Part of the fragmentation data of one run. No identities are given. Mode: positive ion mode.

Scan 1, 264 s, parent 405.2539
mass=81.040;height=2|mass=84.013;height=7|mass=95.020;height=3|mass=95.055;height=3|mass=97.041;height=3|mass=97.998;height=4|mass=105.043;height=3|mass=107.059;height=2|mass=110.043;height=2|mass=121.075;height=3|mass=127.006;height=4|mass=127.025;height=6|mass=128.008;height=11|mass=139.029;height=3|mass=146.022;height=3|mass=156.055;height=3|mass=157.044;height=2|mass=157.074;height=2|mass=178.048;height=3|mass=185.077;height=4|mass=186.085;height=5|mass=192.048;height=3|mass=213.109;height=2|mass=241.066;height=2|mass=259.082;height=3|mass=265.129;height=4|mass=293.269;height=5|mass=294.275;height=2|mass=337.202;height=2|mass=349.261;height=8|mass=351.272;height=2|mass=387.240;height=7|mass=388.249;height=2|mass=389.261;height=3|mass=403.238;height=12|mass=405.253;height=100

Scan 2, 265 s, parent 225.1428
mass=97.010;height=3|mass=139.062;height=12|mass=152.035;height=4|mass=167.060;height=100|mass=168.063;height=8|mass=182.084;height=10|mass=225.143;height=34

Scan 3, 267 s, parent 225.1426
mass=97.011;height=2|mass=139.062;height=14|mass=152.035;height=4|mass=167.059;height=100|mass=168.063;height=9|mass=182.084;height=13|mass=225.143;height=40

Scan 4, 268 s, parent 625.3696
mass=259.077;height=4|mass=455.984;height=2|mass=475.988;height=3|mass=477.986;height=4|mass=540.004;height=11|mass=541.008;height=3|mass=558.016;height=4|mass=622.029;height=100|mass=623.032;height=23

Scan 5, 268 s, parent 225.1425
mass=97.010;height=3|mass=139.062;height=12|mass=152.033;height=4|mass=167.059;height=100|mass=168.063;height=6|mass=182.084;height=11|mass=225.142;height=37

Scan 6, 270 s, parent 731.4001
mass=95.056;height=2|mass=110.043;height=3|mass=156.054;height=12|mass=162.035;height=3|mass=164.011;height=2|mass=184.056;height=4|mass=192.046;height=2|mass=210.034;height=2|mass=216.069;height=2|mass=259.075;height=6|mass=260.076;height=2|mass=293.271;height=8|mass=296.280;height=2|mass=335.208;height=2|mass=342.295;height=4|mass=349.277;height=4|mass=357.308;height=2|mass=369.186;height=2|mass=405.250;height=2|mass=476.339;height=4|mass=478.366;height=2|mass=522.352;height=20|mass=523.356;height=7|mass=524.355;height=2|mass=534.361;height=2|mass=547.465;height=2|mass=558.313;height=3|mass=685.391;height=8|mass=686.400;height=4|mass=687.400;height=3|mass=688.455;height=3|mass=713.395;height=2|mass=714.397;height=2|mass=728.390;height=4|mass=729.388;height=4|mass=731.401;height=100

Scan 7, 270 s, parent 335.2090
mass=81.039;height=8|mass=84.013;height=15|mass=91.024;height=6|mass=95.020;height=3|mass=95.057;height=11|mass=97.033;height=4|mass=97.994;height=7|mass=109.074;height=5|mass=110.044;height=7|mass=115.023;height=9|mass=117.043;height=6|mass=119.039;height=3|mass=125.996;height=4|mass=128.006;height=9|mass=131.060;height=3|mass=132.064;height=4|mass=138.021;height=5|mass=140.032;height=4|mass=140.047;height=5|mass=145.046;height=3|mass=145.077;height=4|mass=147.094;height=6|mass=160.001;height=4|mass=165.107;height=3|mass=173.110;height=4|mass=181.071;height=4|mass=185.078;height=7|mass=186.083;height=6|mass=189.069;height=3|mass=195.078;height=4|mass=195.094;height=6|mass=211.051;height=4|mass=251.089;height=4|mass=333.159;height=5|mass=333.191;height=15|mass=335.208;height=100

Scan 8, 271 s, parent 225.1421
mass=137.044;height=2|mass=139.062;height=14|mass=152.034;height=3|mass=167.060;height=100|mass=168.063;height=6|mass=182.085;height=11|mass=183.091;height=2|mass=225.143;height=41

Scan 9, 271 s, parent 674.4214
mass=81.039;height=9|mass=97.072;height=9|mass=127.021;height=14|mass=130.023;height=12|mass=156.052;height=13|mass=162.033;height=24|mass=173.115;height=9|mass=180.047;height=12|mass=184.055;height=17|mass=186.088;height=16|mass=192.046;height=20|mass=201.075;height=9|mass=202.084;height=12|mass=206.029;height=11|mass=228.072;height=16|mass=229.071;height=9|mass=230.077;height=11|mass=245.067;height=100|mass=246.072;height=30|mass=259.077;height=21|mass=266.236;height=10|mass=293.272;height=12|mass=303.115;height=8|mass=321.234;height=24|mass=335.212;height=8|mass=349.263;height=8|mass=367.240;height=9|mass=380.303;height=9|mass=437.194;height=9|mass=443.283;height=8|mass=474.366;height=18|mass=539.296;height=8|mass=630.436;height=10|mass=671.359;height=14|mass=672.345;height=9|mass=672.395;height=8

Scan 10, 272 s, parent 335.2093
mass=81.036;height=9|mass=84.012;height=17|mass=85.015;height=6|mass=91.022;height=8|mass=94.042;height=8|mass=95.055;height=10|mass=97.996;height=10|mass=99.017;height=7|mass=107.022;height=6|mass=115.022;height=17|mass=120.019;height=12|mass=124.990;height=6|mass=126.000;height=19|mass=127.006;height=9|mass=128.006;height=11|mass=133.075;height=10|mass=137.989;height=7|mass=138.016;height=7|mass=142.026;height=6|mass=146.037;height=7|mass=156.053;height=6|mass=163.022;height=6|mass=164.177;height=10|mass=165.046;height=19|mass=173.026;height=7|mass=177.107;height=9|mass=179.028;height=7|mass=185.077;height=12|mass=186.088;height=9|mass=196.064;height=7|mass=233.093;height=6|mass=251.087;height=10|mass=277.169;height=10|mass=317.202;height=7|mass=333.194;height=11|mass=335.209;height=100

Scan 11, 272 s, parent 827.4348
mass=113.006;height=6|mass=162.035;height=6|mass=184.051;height=6|mass=185.034;height=20|mass=192.045;height=10|mass=193.041;height=6|mass=223.054;height=19|mass=238.068;height=5|mass=241.065;height=25|mass=259.079;height=100|mass=260.080;height=18|mass=277.090;height=8|mass=291.256;height=8|mass=335.211;height=10|mass=340.312;height=6|mass=342.293;height=6|mass=349.262;height=15|mass=356.309;height=8|mass=403.280;height=9|mass=412.270;height=5|mass=428.272;height=6|mass=437.186;height=58|mass=438.190;height=15|mass=446.286;height=9|mass=449.280;height=5|mass=453.161;height=6|mass=487.313;height=20|mass=488.318;height=8|mass=505.322;height=6|mass=515.312;height=15|mass=516.306;height=9|mass=533.319;height=90|mass=534.323;height=27|mass=551.333;height=11|mass=558.314;height=8|mass=825.448;height=9

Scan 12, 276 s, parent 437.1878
mass=84.012;height=16|mass=102.026;height=7|mass=105.041;height=23|mass=110.042;height=7|mass=112.047;height=9|mass=114.027;height=14|mass=121.074;height=8|mass=122.071;height=10|mass=123.028;height=17|mass=124.014;height=7|mass=127.007;height=8|mass=127.024;height=10|mass=128.044;height=7|mass=142.026;height=13|mass=149.110;height=7|mass=162.032;height=7|mass=169.084;height=8|mass=173.077;height=8|mass=175.127;height=8|mass=184.054;height=7|mass=185.078;height=21|mass=186.087;height=7|mass=229.060;height=11|mass=241.064;height=8|mass=247.069;height=11|mass=267.077;height=7|mass=285.091;height=7|mass=321.157;height=7|mass=321.236;height=8|mass=351.173;height=10|mass=362.261;height=8|mass=396.309;height=10|mass=417.253;height=7|mass=418.252;height=12|mass=435.266;height=100|mass=437.186;height=91

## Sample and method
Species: Amanita muscaria subsp. flavivolvata
Instrument: impact HD
Setting: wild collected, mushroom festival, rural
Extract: methanol
Material: mushroom fruiting body tissue
Title: Mount Pisgah Mushrooms 2019 Samples
Tags: Mushrooms, Mount Pisgah
